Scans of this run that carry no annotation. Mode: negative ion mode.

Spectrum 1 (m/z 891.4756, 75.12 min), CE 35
# MAJOR [>40%]
741.478 791.471 583.472
# MODERATE [10-40%]
563.413 830.552 457.414 765.599
# MINOR [<10%]
679.556 759.657 849.560 465.721 854.749

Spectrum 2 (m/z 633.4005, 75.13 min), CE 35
# MAJOR [>40%]
457.430 615.534 458.347 598.427 437.523 616.421
# MODERATE [10-40%]
557.473 425.350 455.147 499.351 516.840 497.809 426.435 527.311 553.683
# MINOR [<10%]
409.450 574.478 572.708 456.482 468.714 554.521 503.092 488.803 469.824 617.026 566.072 467.569 498.487 320.097

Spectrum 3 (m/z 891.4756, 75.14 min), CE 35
# MAJOR [>40%]
741.481 791.509 792.676
# MODERATE [10-40%]
583.450 742.584 584.470 765.425
# MINOR [<10%]
457.847 437.463 849.590 680.549 833.353 760.419 563.495 679.457 551.619 642.479

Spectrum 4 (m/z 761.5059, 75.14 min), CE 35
# MAJOR [>40%]
613.820 631.285 715.709 550.135 716.420 724.557 746.455 687.136
# MODERATE [10-40%]
726.096 675.686 668.794 463.223 686.235 320.237 644.013 507.209 545.823 504.300 714.702 356.258 703.563 435.515 501.442 744.285

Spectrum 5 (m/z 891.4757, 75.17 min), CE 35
# MAJOR [>40%]
791.549 741.459
# MODERATE [10-40%]
583.490 849.549 759.474
# MINOR [<10%]
765.473 679.456 641.561 623.465 651.665 551.607 457.289 653.509 563.559 697.117

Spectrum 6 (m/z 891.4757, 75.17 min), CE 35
# MAJOR [>40%]
741.461 791.553 792.637 742.532 583.509
# MODERATE [10-40%]
584.480
# MINOR [<10%]
564.647 849.781 457.455 563.374 581.526 679.594 759.301 552.529 765.636 551.558 850.688

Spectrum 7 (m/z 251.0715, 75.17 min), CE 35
# MAJOR [>40%]
207.051 214.975 223.131 222.005 209.098 208.096
# MODERATE [10-40%]
223.922 148.973 205.861 160.824 179.208
# MINOR [<10%]
169.019 181.016 193.241 137.009 104.926 174.141 235.157 167.119 141.186 165.182

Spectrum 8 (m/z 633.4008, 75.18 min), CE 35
# MAJOR [>40%]
615.369 457.316 437.375 616.502 458.340
# MODERATE [10-40%]
438.532 557.628 499.571 553.398 410.437 409.369
# MINOR [<10%]
454.462 598.555 528.310 425.515 426.329 439.390 467.555 587.880 269.748 459.006 573.643 574.678 479.460 470.674 562.423 590.436 554.432 343.275 455.424

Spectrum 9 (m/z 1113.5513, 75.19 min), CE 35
# MAJOR [>40%]
1068.721
# MODERATE [10-40%]
1011.251 675.847 462.212 1053.836 1052.605 981.638
# MINOR [<10%]
1023.801

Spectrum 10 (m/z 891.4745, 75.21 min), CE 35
# MAJOR [>40%]
741.460 791.514
# MODERATE [10-40%]
583.535
# MINOR [<10%]
765.644 679.480 551.544 563.198 581.357 849.459

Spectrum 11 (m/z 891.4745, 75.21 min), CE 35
# MAJOR [>40%]
791.559 741.480 792.543 742.540
# MODERATE [10-40%]
583.458 584.541 849.645
# MINOR [<10%]
679.503 457.372 563.425 765.671 458.379 759.453 653.523 697.461 652.523 680.576

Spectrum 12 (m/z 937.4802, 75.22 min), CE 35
# MAJOR [>40%]
757.717 771.719 343.350 837.223 627.096 795.699 823.478
# MODERATE [10-40%]
919.586 447.453 833.407 481.343 877.604

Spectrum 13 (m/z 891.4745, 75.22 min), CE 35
# MAJOR [>40%]
742.501 792.617
# MODERATE [10-40%]
584.470 791.995 793.541 743.563 741.500
# MINOR [<10%]
850.480 680.476 583.472 585.591 438.352 760.501 564.540 652.613 616.012

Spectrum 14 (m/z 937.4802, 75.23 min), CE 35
# MAJOR [>40%]
903.291 830.946 834.635
# MODERATE [10-40%]
893.573 876.177 817.228 874.144 483.309 626.283 757.380 809.519 825.385 608.668 824.378 779.629 920.463

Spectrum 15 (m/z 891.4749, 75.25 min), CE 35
# MAJOR [>40%]
792.579 742.474
# MODERATE [10-40%]
743.420 793.575 584.477 741.650 791.495 583.637 850.502 564.237 585.582 766.563
# MINOR [<10%]
680.236 457.500 458.436 652.748 851.830 760.393 582.404 767.673 681.195 765.792 654.424

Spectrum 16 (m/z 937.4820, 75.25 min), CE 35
# MAJOR [>40%]
847.562 828.714 641.545 767.074 893.736
# MODERATE [10-40%]
823.560 822.308 645.644 794.558 888.326

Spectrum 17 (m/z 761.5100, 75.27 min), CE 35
# MAJOR [>40%]
742.797 725.333
# MODERATE [10-40%]
651.933 674.733 587.401 501.675 605.820 624.651 631.919 403.252 269.074
# MINOR [<10%]
463.128

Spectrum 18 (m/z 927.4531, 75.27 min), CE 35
# MAJOR [>40%]
436.515 617.692 866.292
# MODERATE [10-40%]
619.527 815.893 907.696 865.627

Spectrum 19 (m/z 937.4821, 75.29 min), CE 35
# MAJOR [>40%]
888.012 837.395 757.383 307.161 641.663 597.182 893.446 696.569 723.617
# MODERATE [10-40%]
779.302 877.616 919.370 823.657

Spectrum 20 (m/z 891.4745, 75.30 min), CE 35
# MAJOR [>40%]
792.549 742.480 584.503 793.624
# MODERATE [10-40%]
743.466 741.625 791.743 583.508 850.506
# MINOR [<10%]
585.527 679.619 680.403 760.489 766.550 458.373 652.527 681.307 564.520 437.311

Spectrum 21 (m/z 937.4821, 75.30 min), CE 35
# MAJOR [>40%]
842.560 920.638 838.432 794.650 896.395 894.344
# MODERATE [10-40%]
482.231 258.738 434.096 876.744 609.354 917.525 902.587 866.836 891.578 852.603

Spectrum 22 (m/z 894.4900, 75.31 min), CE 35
# MAJOR [>40%]
743.504 793.525
# MODERATE [10-40%]
794.452 742.610 585.498 792.625 744.491 584.517 583.543 851.545
# MINOR [<10%]
564.776 586.602 681.507 458.521 653.417 741.403 791.523 767.505 699.700 761.394 553.518 766.656 459.360 606.707 457.535

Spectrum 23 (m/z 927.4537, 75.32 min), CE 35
# MAJOR [>40%]
329.033 776.852 525.809
# MODERATE [10-40%]
599.359 909.748 723.373 908.640 603.118

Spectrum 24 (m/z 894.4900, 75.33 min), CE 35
# MAJOR [>40%]
743.477 793.516 744.582
# MODERATE [10-40%]
794.637 742.594 585.498 792.527 584.515 851.765 565.325 699.556 761.728 741.441
# MINOR [<10%]
850.902 458.514 681.506 791.558 438.137 583.388 586.514 654.290 655.599

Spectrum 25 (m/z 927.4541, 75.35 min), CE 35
# MAJOR [>40%]
782.235 855.756
# MODERATE [10-40%]
614.257 391.218 627.312

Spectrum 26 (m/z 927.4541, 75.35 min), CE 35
# MAJOR [>40%]
797.954 342.013 512.686

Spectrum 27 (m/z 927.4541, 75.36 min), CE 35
# MAJOR [>40%]
779.408
# MODERATE [10-40%]
529.780 511.554 830.516 647.642
# MINOR [<10%]
797.447 605.675 885.485 911.508 720.654

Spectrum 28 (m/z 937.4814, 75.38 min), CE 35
# MAJOR [>40%]
465.413 329.189 523.484 791.332 627.454
# MODERATE [10-40%]
797.743 777.430 455.334 807.575 749.409 877.643 608.510 495.368
# MINOR [<10%]
891.802 922.445 731.250 643.629

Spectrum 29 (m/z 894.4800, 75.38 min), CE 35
# MAJOR [>40%]
743.462 793.570 794.579 744.591
# MODERATE [10-40%]
742.491 792.842 585.425 584.503 565.476 586.386
# MINOR [<10%]
583.422 767.476 564.430 851.559 852.658 741.521 654.471 761.572 681.635

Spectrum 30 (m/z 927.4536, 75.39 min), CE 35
# MAJOR [>40%]
910.770 345.279 420.599
# MODERATE [10-40%]
597.422

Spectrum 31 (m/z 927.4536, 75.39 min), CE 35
# MAJOR [>40%]
779.381
# MODERATE [10-40%]
497.440
# MINOR [<10%]
442.716 893.609

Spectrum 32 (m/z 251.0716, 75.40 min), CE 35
# MAJOR [>40%]
207.052 214.894 222.140 223.053 209.252 208.125
# MODERATE [10-40%]
148.949 233.129
# MINOR [<10%]
235.062 224.038 160.917 177.119 210.123 220.173 179.981 212.921 175.146 165.189 141.030 192.999 178.982

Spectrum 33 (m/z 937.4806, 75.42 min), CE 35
# MAJOR [>40%]
645.417 794.161 465.432 777.470
# MODERATE [10-40%]
609.269 613.622 723.321 553.567 463.374 329.298 779.629 311.271 907.399 447.284 297.279 880.652 483.086 683.136 759.853
# MINOR [<10%]
435.327 627.544 903.311 481.487 251.942 293.356

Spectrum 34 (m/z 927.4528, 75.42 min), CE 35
# MAJOR [>40%]
865.668 767.398 839.837

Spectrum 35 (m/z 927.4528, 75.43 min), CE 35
# MAJOR [>40%]
779.643 797.412 383.432 665.090 767.257
# MODERATE [10-40%]
647.315

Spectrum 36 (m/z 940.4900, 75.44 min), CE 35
# MAJOR [>40%]
922.624 465.478 627.279 311.257 565.318
# MODERATE [10-40%]
330.292 894.282 628.570 908.485 777.700 645.535 609.442 880.367
# MINOR [<10%]
449.343 912.411 850.697

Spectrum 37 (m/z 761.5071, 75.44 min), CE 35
# MAJOR [>40%]
633.852
# MODERATE [10-40%]
664.698 649.262 492.978 671.993 701.298
# MINOR [<10%]
673.168 466.280

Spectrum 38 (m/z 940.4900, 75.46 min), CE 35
# MAJOR [>40%]
465.331 852.532 466.409 895.564 840.117 627.707 883.139
# MODERATE [10-40%]
778.746 902.532 841.276 609.394 808.399 329.384 311.337 777.616 794.684 554.452 862.428 614.457 496.677

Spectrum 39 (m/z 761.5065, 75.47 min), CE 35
# MAJOR [>40%]
746.275 717.498 726.022
# MODERATE [10-40%]
631.560 744.356
# MINOR [<10%]
585.302 653.142 282.292

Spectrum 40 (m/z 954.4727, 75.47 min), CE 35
# MAJOR [>40%]
854.596 804.487
# MODERATE [10-40%]
492.069 935.514 633.565 773.741 894.411

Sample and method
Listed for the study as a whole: food metagenome, blank sample
Instrument: LTQ-FT (Thermo Fisher Scientific)
This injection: organism: food metagenome; food: Tofu
Dataset: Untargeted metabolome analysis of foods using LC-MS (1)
